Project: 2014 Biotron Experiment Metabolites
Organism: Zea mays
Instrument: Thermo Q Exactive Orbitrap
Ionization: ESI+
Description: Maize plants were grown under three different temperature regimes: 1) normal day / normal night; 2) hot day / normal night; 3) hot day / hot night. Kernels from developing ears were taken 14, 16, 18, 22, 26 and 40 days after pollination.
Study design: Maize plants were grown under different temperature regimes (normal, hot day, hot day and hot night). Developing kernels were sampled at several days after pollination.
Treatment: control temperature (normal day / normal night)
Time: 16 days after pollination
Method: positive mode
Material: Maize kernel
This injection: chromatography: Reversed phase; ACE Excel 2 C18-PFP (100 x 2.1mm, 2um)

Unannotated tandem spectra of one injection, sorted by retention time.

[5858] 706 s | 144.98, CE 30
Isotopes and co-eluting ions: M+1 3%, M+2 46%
| m/z | rel. int. |
|---|---|
| 121.967 | 999 |
| 122.020 | 719 |
| 90.020 | 235 |
| 81.015 | 152 |
| 62.930 | 142 |
| 144.983 | 84 |
| 97.008 | 66 |
| 59.061 | 46 |

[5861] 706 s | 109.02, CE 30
| m/z | rel. int. |
|---|---|
| 87.005 | 999 |
| 96.010 | 286 |
| 86.007 | 93 |

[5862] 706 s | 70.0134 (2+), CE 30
| m/z | rel. int. |
|---|---|
| 118.797 | 999 |
| 57.727 | 943 |
| 97.816 | 848 |
| 59.240 | 845 |

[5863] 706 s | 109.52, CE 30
| m/z | rel. int. |
|---|---|
| 87.005 | 999 |
| 96.010 | 268 |

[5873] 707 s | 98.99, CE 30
| m/z | rel. int. |
|---|---|
| 57.046 | 999 |

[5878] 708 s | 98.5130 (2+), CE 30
| m/z | rel. int. |
|---|---|
| 57.046 | 999 |
| 116.995 | 57 |

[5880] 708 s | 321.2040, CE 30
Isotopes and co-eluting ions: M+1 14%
| m/z | rel. int. |
|---|---|
| 321.204 | 999 |
| 92.099 | 73 |
| 131.095 | 32 |
| 184.164 | 31 |
| 129.991 | 29 |

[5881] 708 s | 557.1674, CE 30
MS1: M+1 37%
| m/z | rel. int. |
|---|---|
| 177.055 | 999 |
| 145.028 | 184 |
| 169.050 | 166 |
| 178.058 | 45 |

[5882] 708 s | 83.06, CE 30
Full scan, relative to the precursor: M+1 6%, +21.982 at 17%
| m/z | rel. int. |
|---|---|
| 83.061 | 999 |
| 56.050 | 473 |
| 71.576 | 435 |
| 68.136 | 409 |

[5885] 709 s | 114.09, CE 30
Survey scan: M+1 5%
| m/z | rel. int. |
|---|---|
| 71.030 | 999 |
| 80.035 | 502 |
| 114.092 | 263 |
| 62.025 | 44 |

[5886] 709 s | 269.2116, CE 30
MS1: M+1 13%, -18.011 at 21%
| m/z | rel. int. |
|---|---|
| 99.081 | 999 |
| 71.086 | 497 |
| 135.118 | 368 |
| 95.086 | 361 |
| 67.055 | 335 |
| 81.071 | 312 |
| 57.071 | 270 |
| 107.087 | 258 |
| 234.087 | 232 |
| 123.118 | 227 |

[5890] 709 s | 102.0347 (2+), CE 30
| m/z | rel. int. |
|---|---|
| 60.045 | 999 |
| 59.061 | 294 |
| 56.966 | 218 |
| 88.024 | 160 |
| 79.019 | 65 |
| 76.516 | 65 |
| 67.511 | 61 |
| 61.041 | 61 |
| 61.049 | 55 |

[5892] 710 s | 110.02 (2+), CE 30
| m/z | rel. int. |
|---|---|
| 87.005 | 999 |
| 96.010 | 279 |
| 113.964 | 191 |
| 131.975 | 142 |
| 98.513 | 100 |
| 76.516 | 44 |
| 87.506 | 43 |

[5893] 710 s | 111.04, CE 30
| m/z | rel. int. |
|---|---|
| 87.005 | 999 |
| 96.010 | 286 |
| 97.010 | 98 |
| 88.005 | 66 |
| 88.024 | 60 |

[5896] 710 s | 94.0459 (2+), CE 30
| m/z | rel. int. |
|---|---|
| 71.030 | 999 |
| 80.035 | 641 |
| 82.538 | 182 |
| 71.531 | 134 |
| 68.527 | 124 |
| 80.536 | 123 |
| 72.029 | 111 |
| 59.522 | 102 |
| 81.034 | 71 |
| 91.543 | 50 |

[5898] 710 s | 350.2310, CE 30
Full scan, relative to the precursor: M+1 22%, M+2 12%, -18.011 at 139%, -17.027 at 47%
| m/z | rel. int. |
|---|---|
| 350.233 | 999 |
| 208.095 | 118 |
| 84.914 | 50 |
| 121.032 | 47 |

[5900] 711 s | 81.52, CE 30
| m/z | rel. int. |
|---|---|
| 54.035 | 999 |
| 66.500 | 262 |
| 66.139 | 240 |
| 55.526 | 232 |
| 66.783 | 216 |

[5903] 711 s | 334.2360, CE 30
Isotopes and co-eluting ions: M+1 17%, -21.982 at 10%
| m/z | rel. int. |
|---|---|
| 334.237 | 999 |
| 81.071 | 38 |
| 84.047 | 36 |

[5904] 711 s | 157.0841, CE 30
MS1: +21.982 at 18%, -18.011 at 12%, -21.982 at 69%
| m/z | rel. int. |
|---|---|
| 133.975 | 999 |
| 56.966 | 969 |
| 97.065 | 908 |
| 95.086 | 905 |
| 157.085 | 736 |
| 139.076 | 710 |
| 111.081 | 688 |
| 127.074 | 668 |
| 97.102 | 642 |
| 80.034 | 628 |

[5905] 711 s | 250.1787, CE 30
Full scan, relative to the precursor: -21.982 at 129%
| m/z | rel. int. |
|---|---|
| 250.179 | 999 |
| 220.909 | 313 |
| 232.070 | 276 |
| 118.906 | 262 |
| 82.039 | 246 |

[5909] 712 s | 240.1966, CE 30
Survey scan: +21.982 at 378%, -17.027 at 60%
| m/z | rel. int. |
|---|---|
| 81.071 | 999 |
| 95.086 | 759 |
| 125.965 | 504 |
| 90.977 | 501 |
| 121.102 | 479 |

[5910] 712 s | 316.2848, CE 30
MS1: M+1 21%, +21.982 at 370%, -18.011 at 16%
| m/z | rel. int. |
|---|---|
| 95.086 | 999 |
| 83.086 | 972 |
| 111.117 | 870 |
| 69.071 | 812 |
| 125.097 | 803 |
| 97.102 | 729 |
| 81.071 | 712 |
| 109.102 | 685 |
| 133.102 | 606 |
| 219.093 | 595 |

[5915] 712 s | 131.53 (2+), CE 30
| m/z | rel. int. |
|---|---|
| 87.005 | 999 |
| 97.010 | 910 |
| 88.024 | 682 |
| 88.005 | 569 |
| 76.516 | 484 |
| 97.029 | 417 |
| 99.513 | 393 |
| 85.521 | 325 |
| 98.008 | 298 |
| 98.513 | 231 |

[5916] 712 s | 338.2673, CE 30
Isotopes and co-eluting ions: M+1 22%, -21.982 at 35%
| m/z | rel. int. |
|---|---|
| 338.266 | 999 |
| 92.100 | 30 |
| 166.124 | 26 |
| 92.956 | 25 |
| 231.845 | 25 |
| 150.196 | 24 |
| 189.008 | 22 |

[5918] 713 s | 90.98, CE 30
| m/z | rel. int. |
|---|---|
| 51.438 | 999 |
| 69.499 | 881 |

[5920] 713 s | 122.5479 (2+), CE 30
| m/z | rel. int. |
|---|---|
| 88.024 | 999 |
| 79.019 | 602 |
| 56.966 | 337 |
| 76.516 | 138 |
| 67.511 | 137 |
| 97.029 | 120 |
| 99.532 | 74 |
| 58.505 | 57 |
| 88.526 | 50 |
| 70.013 | 49 |

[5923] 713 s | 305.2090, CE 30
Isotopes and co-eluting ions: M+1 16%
| m/z | rel. int. |
|---|---|
| 305.208 | 999 |
| 90.977 | 162 |
| 113.060 | 93 |
| 94.942 | 69 |
| 68.089 | 66 |

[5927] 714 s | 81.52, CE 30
| m/z | rel. int. |
|---|---|
| 54.035 | 999 |
| 50.314 | 552 |
| 60.036 | 499 |
| 60.955 | 443 |

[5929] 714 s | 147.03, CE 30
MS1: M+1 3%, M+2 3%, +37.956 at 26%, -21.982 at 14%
| m/z | rel. int. |
|---|---|
| 124.015 | 999 |
| 123.965 | 657 |
| 142.026 | 329 |
| 64.928 | 124 |
| 147.031 | 103 |
| 84.045 | 62 |

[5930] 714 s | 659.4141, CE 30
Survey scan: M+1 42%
| m/z | rel. int. |
|---|---|
| 659.414 | 999 |
| 130.953 | 16 |
| 216.188 | 16 |
| 110.036 | 15 |
| 458.674 | 15 |
| 87.042 | 15 |
| 381.960 | 15 |

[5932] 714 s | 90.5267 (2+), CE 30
| m/z | rel. int. |
|---|---|
| 75.943 | 999 |
| 163.357 | 969 |
| 76.015 | 965 |
| 136.572 | 954 |
| 117.800 | 953 |
| 161.395 | 938 |
| 57.306 | 912 |
| 136.583 | 886 |

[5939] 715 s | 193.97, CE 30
| m/z | rel. int. |
|---|---|
| 135.044 | 999 |
| 130.017 | 430 |
| 177.163 | 343 |
| 135.117 | 320 |
| 148.028 | 293 |
| 164.187 | 230 |
| 170.975 | 230 |
| 53.051 | 190 |

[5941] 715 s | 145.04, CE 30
| m/z | rel. int. |
|---|---|
| 121.967 | 999 |
| 122.020 | 639 |
| 90.020 | 208 |
| 62.930 | 179 |
| 81.015 | 152 |
| 59.061 | 60 |
| 97.008 | 57 |
| 99.045 | 42 |

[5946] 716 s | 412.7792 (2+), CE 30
| m/z | rel. int. |
|---|---|
| 337.207 | 999 |
| 506.366 | 845 |
| 319.196 | 635 |
| 507.367 | 420 |
| 86.097 | 419 |
| 338.214 | 142 |
| 275.781 | 126 |
| 200.609 | 123 |
| 533.901 | 120 |
| 198.038 | 114 |

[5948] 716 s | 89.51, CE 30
| m/z | rel. int. |
|---|---|
| 72.082 | 999 |
| 71.069 | 353 |
| 72.046 | 316 |
| 55.055 | 170 |

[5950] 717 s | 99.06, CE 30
| m/z | rel. int. |
|---|---|
| 57.046 | 999 |

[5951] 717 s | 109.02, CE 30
| m/z | rel. int. |
|---|---|
| 87.005 | 999 |
| 96.010 | 280 |
| 86.007 | 81 |

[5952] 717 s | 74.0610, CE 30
| m/z | rel. int. |
|---|---|
| 74.061 | 999 |
| 56.051 | 353 |
| 57.035 | 183 |
| 57.071 | 18 |
| 68.109 | 15 |
| 64.693 | 15 |

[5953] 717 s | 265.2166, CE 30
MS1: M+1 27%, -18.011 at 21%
| m/z | rel. int. |
|---|---|
| 69.071 | 999 |
| 152.370 | 865 |
| 81.805 | 785 |
| 123.117 | 779 |
| 148.989 | 735 |
| 50.796 | 675 |
| 77.209 | 651 |

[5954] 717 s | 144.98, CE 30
| m/z | rel. int. |
|---|---|
| 121.966 | 999 |
| 122.020 | 566 |
| 90.021 | 243 |
| 62.930 | 173 |
| 81.015 | 141 |
| 144.982 | 71 |
| 97.009 | 62 |
| 59.061 | 51 |
| 89.022 | 45 |
| 99.045 | 44 |

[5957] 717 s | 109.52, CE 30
| m/z | rel. int. |
|---|---|
| 87.005 | 999 |
| 96.010 | 274 |
| 77.999 | 51 |
| 86.007 | 43 |

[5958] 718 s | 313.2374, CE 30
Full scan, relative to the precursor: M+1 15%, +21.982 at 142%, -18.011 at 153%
| m/z | rel. int. |
|---|---|
| 95.086 | 999 |
| 93.071 | 744 |
| 81.071 | 672 |
| 266.912 | 431 |
| 97.102 | 429 |
| 158.007 | 418 |
| 57.071 | 340 |
| 82.089 | 325 |

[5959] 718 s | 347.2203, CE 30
| m/z | rel. int. |
|---|---|
| 347.220 | 999 |
| 80.949 | 540 |
| 78.929 | 166 |
| 160.011 | 155 |
| 329.208 | 134 |

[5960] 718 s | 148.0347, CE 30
| m/z | rel. int. |
|---|---|
| 124.015 | 999 |
| 123.965 | 661 |
| 142.026 | 297 |
| 64.928 | 154 |
| 84.045 | 76 |
| 97.009 | 62 |
| 83.014 | 52 |

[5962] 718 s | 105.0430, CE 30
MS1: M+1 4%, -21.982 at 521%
| m/z | rel. int. |
|---|---|
| 64.017 | 999 |
| 58.066 | 234 |
| 60.959 | 93 |

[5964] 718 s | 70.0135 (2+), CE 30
| m/z | rel. int. |
|---|---|
| 54.906 | 999 |
| 95.961 | 944 |

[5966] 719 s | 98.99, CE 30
| m/z | rel. int. |
|---|---|
| 57.046 | 999 |
| 58.030 | 44 |

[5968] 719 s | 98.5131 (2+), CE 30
| m/z | rel. int. |
|---|---|
| 57.046 | 999 |
| 58.030 | 52 |

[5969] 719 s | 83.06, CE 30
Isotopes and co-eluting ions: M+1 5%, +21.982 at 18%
| m/z | rel. int. |
|---|---|
| 83.061 | 999 |
| 78.528 | 754 |

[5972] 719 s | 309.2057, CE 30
| m/z | rel. int. |
|---|---|
| 309.203 | 999 |
| 228.814 | 244 |
| 211.807 | 243 |
| 95.086 | 241 |
| 143.864 | 227 |
| 70.032 | 213 |

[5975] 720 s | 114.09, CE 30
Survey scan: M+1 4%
| m/z | rel. int. |
|---|---|
| 71.030 | 999 |
| 80.035 | 470 |
| 114.092 | 265 |

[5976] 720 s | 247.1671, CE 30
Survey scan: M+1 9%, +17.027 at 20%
| m/z | rel. int. |
|---|---|
| 124.088 | 999 |

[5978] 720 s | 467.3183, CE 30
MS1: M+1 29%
| m/z | rel. int. |
|---|---|
| 140.068 | 999 |
| 194.936 | 833 |
| 119.994 | 527 |
| 314.814 | 516 |
| 83.114 | 497 |
| 127.146 | 489 |
| 64.979 | 480 |
| 162.856 | 471 |

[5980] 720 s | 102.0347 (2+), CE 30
| m/z | rel. int. |
|---|---|
| 60.045 | 999 |
| 59.061 | 237 |
| 56.966 | 178 |
| 88.024 | 112 |
| 67.511 | 92 |
| 76.516 | 88 |
| 61.040 | 62 |
| 79.019 | 59 |
| 61.049 | 47 |

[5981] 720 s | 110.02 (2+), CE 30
| m/z | rel. int. |
|---|---|
| 87.005 | 999 |
| 96.010 | 297 |
| 113.965 | 246 |
| 131.975 | 180 |
| 98.513 | 113 |
| 87.506 | 57 |
| 86.507 | 51 |

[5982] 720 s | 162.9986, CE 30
| m/z | rel. int. |
|---|---|
| 139.983 | 999 |
| 140.030 | 411 |
| 116.966 | 335 |
| 100.025 | 304 |
| 118.036 | 273 |
| 82.037 | 54 |
| 158.185 | 48 |

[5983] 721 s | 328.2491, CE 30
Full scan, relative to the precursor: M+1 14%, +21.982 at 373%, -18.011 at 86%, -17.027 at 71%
| m/z | rel. int. |
|---|---|
| 128.071 | 999 |
| 282.126 | 754 |
| 198.721 | 708 |
| 233.190 | 676 |
| 80.366 | 636 |
| 144.713 | 635 |
| 62.136 | 629 |
| 53.387 | 618 |
| 52.803 | 607 |

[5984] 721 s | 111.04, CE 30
| m/z | rel. int. |
|---|---|
| 87.005 | 999 |
| 96.010 | 288 |
| 97.010 | 130 |
| 88.005 | 51 |
| 56.966 | 43 |

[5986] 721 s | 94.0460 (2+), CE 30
| m/z | rel. int. |
|---|---|
| 71.030 | 999 |
| 80.035 | 483 |
| 82.538 | 162 |
| 71.531 | 159 |
| 59.522 | 125 |
| 72.029 | 91 |
| 68.527 | 87 |
| 80.536 | 84 |
| 91.543 | 51 |
| 81.034 | 51 |

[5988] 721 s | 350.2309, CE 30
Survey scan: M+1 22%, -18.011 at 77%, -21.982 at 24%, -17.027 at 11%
| m/z | rel. int. |
|---|---|
| 350.232 | 999 |
| 291.194 | 337 |
| 142.836 | 29 |
| 333.264 | 28 |
| 174.950 | 24 |

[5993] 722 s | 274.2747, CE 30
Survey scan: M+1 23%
| m/z | rel. int. |
|---|---|
| 274.275 | 999 |
| 256.265 | 41 |
| 106.087 | 28 |
| 88.077 | 21 |
| 65.996 | 18 |
| 159.082 | 18 |
| 88.002 | 17 |
| 83.948 | 15 |

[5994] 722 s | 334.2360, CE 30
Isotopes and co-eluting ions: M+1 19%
| m/z | rel. int. |
|---|---|
| 334.236 | 999 |
| 95.086 | 57 |
| 93.070 | 38 |
| 81.071 | 36 |
| 196.178 | 33 |
| 58.059 | 32 |
| 57.040 | 32 |
| 53.007 | 32 |
| 51.938 | 31 |

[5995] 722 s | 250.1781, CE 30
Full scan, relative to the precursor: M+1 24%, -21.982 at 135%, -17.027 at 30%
| m/z | rel. int. |
|---|---|
| 250.179 | 999 |
| 152.930 | 623 |
| 59.046 | 554 |
| 173.043 | 551 |
| 69.981 | 549 |
| 52.945 | 514 |

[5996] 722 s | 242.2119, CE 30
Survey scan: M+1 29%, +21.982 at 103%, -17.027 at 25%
| m/z | rel. int. |
|---|---|
| 67.055 | 999 |
| 93.038 | 855 |
| 51.069 | 834 |
| 97.102 | 816 |
| 84.885 | 707 |

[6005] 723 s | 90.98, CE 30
| m/z | rel. int. |
|---|---|
| 72.081 | 999 |
| 60.286 | 770 |
| 50.530 | 767 |
| 60.378 | 760 |
| 86.861 | 732 |

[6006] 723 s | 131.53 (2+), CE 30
| m/z | rel. int. |
|---|---|
| 87.005 | 999 |
| 97.010 | 859 |
| 88.024 | 642 |
| 88.005 | 549 |
| 76.516 | 441 |
| 99.513 | 424 |
| 97.029 | 376 |
| 85.521 | 356 |
| 98.008 | 286 |
| 98.513 | 220 |

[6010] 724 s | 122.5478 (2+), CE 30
| m/z | rel. int. |
|---|---|
| 88.024 | 999 |
| 79.019 | 601 |
| 56.966 | 329 |
| 76.516 | 134 |
| 67.511 | 124 |
| 97.029 | 121 |
| 99.532 | 75 |
| 70.013 | 54 |
| 90.527 | 53 |
| 58.506 | 49 |

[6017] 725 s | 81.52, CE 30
| m/z | rel. int. |
|---|---|
| 54.035 | 999 |
| 77.355 | 504 |

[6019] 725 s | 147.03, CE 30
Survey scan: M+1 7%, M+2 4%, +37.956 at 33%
| m/z | rel. int. |
|---|---|
| 124.015 | 999 |
| 123.965 | 818 |
| 142.026 | 301 |
| 64.928 | 149 |
| 147.031 | 96 |
| 84.045 | 64 |
| 122.020 | 55 |

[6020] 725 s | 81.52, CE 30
| m/z | rel. int. |
|---|---|
| 54.035 | 999 |
| 68.338 | 189 |
| 73.022 | 188 |
| 55.529 | 167 |

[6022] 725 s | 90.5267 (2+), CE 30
| m/z | rel. int. |
|---|---|
| 72.082 | 999 |
| 143.699 | 748 |
| 104.438 | 723 |
| 76.021 | 677 |
| 58.763 | 656 |
| 54.934 | 653 |
| 114.293 | 645 |
| 82.563 | 642 |
| 102.047 | 641 |
| 136.996 | 634 |

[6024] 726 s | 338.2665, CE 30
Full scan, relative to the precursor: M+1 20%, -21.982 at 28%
| m/z | rel. int. |
|---|---|
| 338.266 | 999 |

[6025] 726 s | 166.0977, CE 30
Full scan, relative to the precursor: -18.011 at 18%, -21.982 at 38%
| m/z | rel. int. |
|---|---|
| 84.960 | 999 |
| 102.971 | 314 |
| 120.981 | 155 |
| 143.997 | 90 |
| 124.087 | 87 |
| 125.987 | 49 |
| 120.081 | 42 |

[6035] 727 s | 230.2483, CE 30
| m/z | rel. int. |
|---|---|
| 230.248 | 999 |
| 57.071 | 89 |
| 150.155 | 70 |
| 83.086 | 67 |

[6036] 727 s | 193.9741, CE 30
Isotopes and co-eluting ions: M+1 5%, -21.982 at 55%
| m/z | rel. int. |
|---|---|
| 135.045 | 999 |
| 130.017 | 773 |
| 148.028 | 558 |
| 155.976 | 466 |
| 107.086 | 406 |
| 109.961 | 401 |

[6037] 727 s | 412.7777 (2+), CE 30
| m/z | rel. int. |
|---|---|
| 337.206 | 999 |
| 506.363 | 780 |
| 319.196 | 597 |
| 86.097 | 394 |
| 507.363 | 157 |
| 92.100 | 125 |
| 125.000 | 121 |
| 338.211 | 117 |
| 779.947 | 89 |
| 732.349 | 89 |

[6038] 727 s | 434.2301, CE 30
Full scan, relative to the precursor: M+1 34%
| m/z | rel. int. |
|---|---|
| 91.058 | 999 |
| 77.042 | 983 |
| 93.037 | 864 |
| 337.203 | 346 |
| 86.097 | 241 |
| 240.192 | 220 |
| 387.258 | 202 |

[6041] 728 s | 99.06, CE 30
| m/z | rel. int. |
|---|---|
| 57.046 | 999 |

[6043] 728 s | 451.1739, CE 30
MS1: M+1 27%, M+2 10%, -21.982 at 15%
| m/z | rel. int. |
|---|---|
| 451.174 | 999 |
| 297.028 | 16 |
| 76.896 | 12 |
| 148.983 | 12 |
| 178.862 | 11 |
| 60.045 | 11 |
| 126.052 | 11 |

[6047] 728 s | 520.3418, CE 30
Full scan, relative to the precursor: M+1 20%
| m/z | rel. int. |
|---|---|
| 184.074 | 999 |
| 86.097 | 43 |
| 105.041 | 40 |

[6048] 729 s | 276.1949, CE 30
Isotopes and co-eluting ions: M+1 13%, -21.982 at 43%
| m/z | rel. int. |
|---|---|
| 276.195 | 999 |
| 230.958 | 277 |
| 211.941 | 237 |
| 59.020 | 200 |
| 51.955 | 192 |

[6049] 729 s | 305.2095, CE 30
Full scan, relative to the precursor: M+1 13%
| m/z | rel. int. |
|---|---|
| 305.208 | 999 |
| 90.978 | 190 |
| 157.102 | 103 |
| 242.116 | 99 |
| 169.904 | 93 |
| 120.057 | 92 |
| 107.848 | 89 |

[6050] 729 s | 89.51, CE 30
| m/z | rel. int. |
|---|---|
| 72.082 | 999 |
| 71.069 | 374 |
| 72.045 | 195 |
| 55.055 | 158 |

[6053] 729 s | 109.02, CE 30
| m/z | rel. int. |
|---|---|
| 87.005 | 999 |
| 96.010 | 266 |
| 86.007 | 67 |

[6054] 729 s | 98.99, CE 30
| m/z | rel. int. |
|---|---|
| 57.046 | 999 |
| 58.030 | 49 |

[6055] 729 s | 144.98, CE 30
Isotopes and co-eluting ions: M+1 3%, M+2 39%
| m/z | rel. int. |
|---|---|
| 121.967 | 999 |
| 122.020 | 468 |
| 62.930 | 200 |
| 90.020 | 193 |
| 81.015 | 117 |
| 144.983 | 75 |
| 99.045 | 43 |

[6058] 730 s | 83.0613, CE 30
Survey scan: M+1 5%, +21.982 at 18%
| m/z | rel. int. |
|---|---|
| 83.061 | 999 |
| 56.709 | 729 |
| 71.540 | 644 |
| 67.617 | 628 |
| 63.413 | 575 |

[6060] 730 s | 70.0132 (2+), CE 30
| m/z | rel. int. |
|---|---|
| 79.297 | 999 |
| 138.996 | 979 |
| 87.875 | 947 |
| 78.196 | 824 |
| 53.842 | 773 |

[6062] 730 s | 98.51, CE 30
| m/z | rel. int. |
|---|---|
| 57.046 | 999 |

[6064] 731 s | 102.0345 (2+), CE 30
| m/z | rel. int. |
|---|---|
| 60.045 | 999 |
| 59.061 | 247 |
| 56.966 | 153 |
| 88.024 | 77 |
| 61.040 | 57 |
| 79.019 | 51 |
| 67.511 | 47 |
| 61.049 | 47 |

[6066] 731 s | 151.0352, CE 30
| m/z | rel. int. |
|---|---|
| 97.010 | 999 |
| 88.005 | 474 |
| 88.024 | 469 |
| 128.020 | 426 |
| 111.021 | 339 |
| 87.004 | 332 |
| 97.029 | 329 |
| 146.030 | 208 |
| 118.035 | 102 |
| 100.025 | 98 |

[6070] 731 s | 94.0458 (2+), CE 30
| m/z | rel. int. |
|---|---|
| 71.030 | 999 |
| 80.035 | 515 |
| 82.538 | 144 |
| 71.531 | 143 |
| 59.522 | 127 |
| 68.527 | 95 |
| 72.029 | 83 |
| 80.536 | 79 |
| 81.034 | 54 |

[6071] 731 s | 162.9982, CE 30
| m/z | rel. int. |
|---|---|
| 139.983 | 999 |
| 140.030 | 556 |
| 116.967 | 442 |
| 118.036 | 329 |
| 100.025 | 165 |

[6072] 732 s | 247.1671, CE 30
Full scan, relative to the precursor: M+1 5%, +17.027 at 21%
| m/z | rel. int. |
|---|---|
| 124.088 | 999 |

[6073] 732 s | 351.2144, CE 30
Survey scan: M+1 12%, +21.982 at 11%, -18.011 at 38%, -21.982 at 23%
| m/z | rel. int. |
|---|---|
| 351.213 | 999 |
| 181.007 | 99 |
| 88.867 | 73 |

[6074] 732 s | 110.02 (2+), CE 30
| m/z | rel. int. |
|---|---|
| 87.005 | 999 |
| 96.010 | 274 |
| 113.964 | 200 |
| 131.975 | 156 |
| 98.513 | 94 |
| 86.506 | 63 |
| 76.516 | 55 |
| 87.507 | 50 |
| 97.010 | 47 |

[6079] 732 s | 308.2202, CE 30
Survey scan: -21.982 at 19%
| m/z | rel. int. |
|---|---|
| 308.219 | 999 |
| 74.768 | 105 |
| 151.729 | 99 |
| 73.172 | 94 |
| 212.430 | 93 |
| 177.090 | 90 |
| 103.470 | 89 |
| 159.967 | 86 |
| 226.735 | 85 |
| 120.262 | 84 |

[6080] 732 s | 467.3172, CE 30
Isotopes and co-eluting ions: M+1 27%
| m/z | rel. int. |
|---|---|
| 467.316 | 999 |
| 303.924 | 337 |
| 268.900 | 260 |
| 255.748 | 248 |

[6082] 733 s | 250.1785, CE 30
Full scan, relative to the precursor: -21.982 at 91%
| m/z | rel. int. |
|---|---|
| 250.179 | 999 |
| 84.961 | 721 |
| 162.588 | 550 |
| 59.421 | 497 |
| 213.414 | 493 |
| 71.592 | 481 |
| 57.569 | 480 |

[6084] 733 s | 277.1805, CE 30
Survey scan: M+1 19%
| m/z | rel. int. |
|---|---|
| 235.170 | 999 |
| 277.180 | 616 |
| 236.173 | 86 |
| 57.071 | 83 |
| 179.107 | 46 |
